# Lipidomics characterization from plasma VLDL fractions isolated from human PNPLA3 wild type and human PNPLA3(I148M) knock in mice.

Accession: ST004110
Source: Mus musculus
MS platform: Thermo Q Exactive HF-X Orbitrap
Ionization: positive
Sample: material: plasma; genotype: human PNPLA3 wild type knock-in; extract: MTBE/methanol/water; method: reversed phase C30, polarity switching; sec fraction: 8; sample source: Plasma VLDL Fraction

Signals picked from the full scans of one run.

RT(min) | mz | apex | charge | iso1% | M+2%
1.88 | 313.143 | 1.3e5 | - | - | -
1.90 | 486.212 | 9.9e4 | - | - | -
1.94 | 443.421 | 1.5e5 | - | - | -
1.96 | 302.305 | 2.5e5 | 1 | 21 | -
1.96 | 316.321 | 1.5e5 | - | - | -
1.96 | 421.232 | 1.1e5 | - | - | -
1.97 | 383.204 | 1.4e5 | - | - | -
1.99 | 342.167 | 2.1e5 | - | - | -
1.99 | 708.490 | 9.2e4 | - | - | -
2.00 | 209.081 | 1.9e5 | - | - | -
2.00 | 205.086 | 1.9e5 | - | - | -
2.02 | 664.463 | 1.6e5 | 1 | 40 | -
2.03 | 265.143 | 1.6e5 | - | - | -
2.05 | 620.437 | 2.4e5 | 1 | 34 | -
2.06 | 576.411 | 2.4e5 | 1 | 34 | -
2.09 | 273.185 | 1.1e5 | - | - | -
2.09 | 457.417 | 1.0e5 | - | - | -
2.09 | 291.253 | 1.0e5 | - | - | -
2.11 | 532.385 | 2.8e5 | 1 | 37 | -
2.11 | 308.279 | 1.4e5 | - | - | -
2.12 | 488.358 | 2.5e5 | 1 | 34 | -
2.15 | 388.398 | 2.3e5 | - | - | -
2.15 | 444.332 | 2.2e5 | 1 | 28 | -
2.17 | 400.306 | 1.7e5 | - | - | -
2.18 | 258.279 | 1.2e5 | - | - | -
2.23 | 501.463 | 3.7e5 | 1 | 32 | -
2.24 | 332.331 | 2.4e5 | 1 | 31 | -
2.24 | 445.400 | 9.8e4 | - | - | -
2.26 | 733.550 | 9.1e4 | - | - | -
2.27 | 398.994 | 1.0e5 | - | - | -
2.29 | 269.209 | 2.2e5 | - | - | -
2.30 | 343.368 | 1.4e5 | - | - | -
2.30 | 247.227 | 1.2e5 | - | - | -
2.30 | 264.253 | 1.1e5 | - | - | -
2.35 | 448.290 | 1.0e5 | - | - | -
2.42 | 369.384 | 1.4e5 | - | - | -
2.47 | 329.211 | 1.9e5 | - | - | -
2.50 | 415.389 | 1.0e5 | - | - | -
2.51 | 445.436 | 3.7e5 | 1 | 30 | -
2.54 | 429.405 | 1.3e5 | - | - | -
2.56 | 482.324 | 1.1e5 | - | - | -
2.57 | 306.264 | 2.3e5 | - | - | -
2.57 | 289.237 | 2.0e5 | - | - | -
2.57 | 311.219 | 1.8e5 | - | - | -
2.68 | 294.251 | 9.8e4 | - | - | -
2.71 | 305.157 | 1.8e5 | - | - | -
2.74 | 315.229 | 2.9e5 | 1 | 20 | -
2.74 | 266.284 | 1.8e5 | - | - | -
2.74 | 275.237 | 1.8e5 | - | - | -
2.74 | 310.274 | 1.1e5 | - | - | -
2.74 | 455.421 | 1.1e5 | - | - | -
2.74 | 210.087 | 9.4e4 | - | - | -
2.75 | 228.232 | 4.0e5 | - | - | -
2.84 | 284.331 | 3.2e5 | 1 | 18 | -
2.86 | 442.000 | 1.1e5 | - | - | -
2.93 | 503.478 | 3.3e5 | 1 | 39 | -
2.96 | 286.310 | 3.4e5 | 1 | 22 | -
2.98 | 305.157 | 3.9e5 | - | - | -
2.98 | 228.008 | 3.8e5 | - | - | -
2.98 | 256.087 | 2.3e5 | - | - | -
2.98 | 205.145 | 2.1e5 | - | - | -
2.98 | 201.008 | 1.9e5 | - | - | -
2.98 | 223.988 | 1.6e5 | - | - | -
2.98 | 266.223 | 1.4e5 | - | - | -
2.98 | 230.124 | 1.1e5 | - | - | -
2.98 | 415.303 | 1.1e5 | - | - | -
2.98 | 520.333 | 1.0e5 | - | - | -
2.98 | 204.117 | 9.6e4 | - | - | -
2.98 | 228.146 | 9.3e4 | - | - | -
2.98 | 265.202 | 9.1e4 | - | - | -
3.02 | 619.444 | 2.0e5 | 1 | 42 | -
3.07 | 306.300 | 1.1e5 | - | - | -
3.10 | 311.255 | 1.9e5 | - | - | -
3.16 | 242.284 | 2.4e5 | - | - | -
3.17 | 496.340 | 2.4e5 | 1 | 26 | -
3.19 | 312.326 | 2.7e5 | 1 | 27 | -
3.20 | 485.468 | 1.6e5 | - | - | -
3.34 | 360.362 | 9.4e4 | - | - | -
3.35 | 469.314 | 3.0e5 | 1 | 36 | -
3.35 | 720.526 | 1.5e5 | 1 | 43 | -
3.35 | 652.418 | 1.0e5 | - | - | -
3.35 | 371.399 | 9.7e4 | - | - | -
3.36 | 551.381 | 4.0e5 | 1 | 30 | -
3.36 | 380.947 | 1.3e5 | - | - | -
3.36 | 370.331 | 1.2e5 | - | - | -
3.38 | 676.500 | 2.7e5 | 1 | 41 | -
3.39 | 242.248 | 1.4e5 | - | - | -
3.47 | 297.240 | 2.3e5 | - | - | -
3.47 | 292.284 | 9.4e4 | - | - | -
3.48 | 275.258 | 9.1e4 | - | - | -
3.53 | 486.346 | 1.1e5 | - | - | -
3.57 | 425.287 | 2.2e5 | 1 | 21 | -
3.57 | 420.332 | 2.2e5 | 1 | 28 | -
3.59 | 470.351 | 9.1e4 | - | - | -
3.60 | 483.368 | 1.3e5 | - | - | -
3.65 | 461.324 | 1.7e5 | 1 | 34 | -
3.65 | 383.279 | 9.4e4 | - | - | -
3.66 | 439.341 | 3.6e5 | 1 | 26 | -
3.66 | 352.285 | 1.2e5 | - | - | -
3.68 | 637.306 | 2.8e5 | 1 | 40 | -
3.69 | 395.316 | 1.5e5 | - | - | -
3.69 | 440.372 | 1.2e5 | - | - | -
3.71 | 339.252 | 1.2e5 | - | - | -
3.77 | 368.316 | 1.0e5 | - | - | -
4.11 | 256.087 | 1.6e5 | - | - | -
4.11 | 305.157 | 1.5e5 | - | - | -
4.14 | 448.337 | 1.0e5 | 2 | 45 | -
4.22 | 407.255 | 1.4e5 | - | - | -
4.23 | 447.248 | 1.2e5 | - | - | -
4.23 | 425.267 | 9.3e4 | - | - | -
4.25 | 299.258 | 1.1e5 | - | - | -
4.26 | 555.177 | 1.1e5 | - | - | -
4.29 | 368.425 | 1.7e5 | - | - | -
4.35 | 554.176 | 2.4e5 | - | - | -
4.38 | 371.101 | 1.4e5 | - | - | -
4.47 | 314.342 | 2.8e5 | 1 | 24 | -
4.77 | 270.315 | 2.0e5 | - | - | -
4.93 | 524.371 | 1.7e5 | 1 | 28 | -
5.03 | 325.271 | 3.1e5 | 1 | 16 | -
5.63 | 431.384 | 2.8e5 | - | - | -
5.69 | 201.008 | 1.2e5 | - | - | -
5.72 | 228.146 | 9.2e4 | - | - | -
5.73 | 220.935 | 1.1e5 | - | - | -
5.75 | 356.909 | 1.1e5 | - | - | -
5.87 | 608.474 | 1.1e5 | - | - | -
5.92 | 339.345 | 9.1e4 | - | - | -
5.95 | 564.447 | 1.1e5 | - | - | -
6.04 | 242.035 | 4.1e5 | - | - | -
6.04 | 256.087 | 1.9e5 | - | - | -
6.04 | 266.223 | 1.7e5 | - | - | -
6.04 | 204.134 | 1.1e5 | - | - | -
6.04 | 243.019 | 1.1e5 | - | - | -
6.04 | 211.144 | 1.1e5 | - | - | -
6.06 | 520.421 | 1.9e5 | - | - | -
6.12 | 317.305 | 1.1e5 | - | - | -
6.13 | 339.287 | 3.9e5 | 1 | 18 | -
6.13 | 628.195 | 2.7e5 | 1 | 58 | 43
6.15 | 476.395 | 1.4e5 | - | - | -
6.53 | 368.425 | 1.1e5 | - | - | -
6.53 | 258.156 | 9.7e4 | - | - | -
6.56 | 297.167 | 9.5e4 | - | - | -
6.56 | 398.363 | 9.3e4 | - | - | -
6.59 | 430.364 | 2.2e5 | - | - | -
6.61 | 298.310 | 1.0e5 | - | - | -
6.62 | 790.589 | 2.6e5 | - | - | -
6.62 | 432.238 | 9.8e4 | - | - | -
6.64 | 327.178 | 9.6e4 | - | - | -
6.65 | 717.556 | 1.4e5 | - | - | -
6.65 | 407.334 | 1.3e5 | - | - | -
6.65 | 733.550 | 1.2e5 | - | - | -
6.65 | 392.337 | 1.1e5 | - | - | -
6.65 | 429.319 | 1.0e5 | - | - | -
6.65 | 313.162 | 9.4e4 | - | - | -
6.67 | 384.347 | 3.0e5 | - | - | -
6.67 | 747.566 | 1.9e5 | - | - | -
6.67 | 601.472 | 1.9e5 | - | - | -
6.67 | 308.243 | 1.0e5 | - | - | -
6.68 | 760.578 | 2.1e5 | - | - | -
6.68 | 271.169 | 9.7e4 | - | - | -
6.71 | 203.150 | 9.4e4 | - | - | -
6.71 | 227.212 | 9.4e4 | - | - | -
6.72 | 302.233 | 9.2e4 | - | - | -
6.74 | 440.385 | 1.1e5 | - | - | -
6.74 | 761.582 | 1.0e5 | - | - | -
6.75 | 572.464 | 1.0e5 | - | - | -
6.75 | 241.070 | 1.0e5 | - | - | -
6.77 | 776.573 | 1.8e5 | - | - | -
6.77 | 689.524 | 1.4e5 | - | - | -
6.77 | 370.331 | 1.1e5 | - | - | -
6.78 | 645.498 | 1.8e5 | - | - | -
6.78 | 211.093 | 1.3e5 | - | - | -
6.80 | 673.529 | 1.8e5 | - | - | -
6.80 | 435.322 | 1.2e5 | - | - | -
6.80 | 327.300 | 1.1e5 | - | - | -
6.80 | 339.139 | 1.0e5 | - | - | -
6.80 | 378.321 | 1.0e5 | - | - | -
6.80 | 320.036 | 9.5e4 | - | - | -
6.80 | 457.350 | 9.2e4 | - | - | -
6.81 | 406.329 | 3.9e5 | - | - | -
6.81 | 760.667 | 2.4e5 | - | - | -
6.81 | 479.348 | 2.3e5 | 1 | 39 | -
6.81 | 319.284 | 1.6e5 | - | - | -
6.81 | 255.145 | 1.3e5 | - | - | -
6.81 | 450.358 | 1.2e5 | - | - | -
6.81 | 529.325 | 1.1e5 | - | - | -
6.81 | 323.146 | 1.0e5 | - | - | -
6.81 | 211.169 | 9.7e4 | - | - | -
6.81 | 310.235 | 9.2e4 | - | - | -
6.83 | 541.451 | 2.8e5 | - | - | -
6.83 | 629.503 | 2.4e5 | - | - | -
6.83 | 429.240 | 1.9e5 | - | - | -
6.83 | 339.373 | 1.2e5 | - | - | -
6.83 | 209.081 | 1.1e5 | - | - | -
6.84 | 436.342 | 3.1e5 | 1 | 31 | -
6.84 | 732.547 | 2.9e5 | - | - | -
6.84 | 803.543 | 1.7e5 | - | - | -
6.84 | 368.316 | 1.0e5 | - | - | -
6.84 | 528.438 | 9.9e4 | - | - | -
6.86 | 513.419 | 2.2e5 | - | - | -
6.87 | 497.424 | 2.4e5 | - | - | -
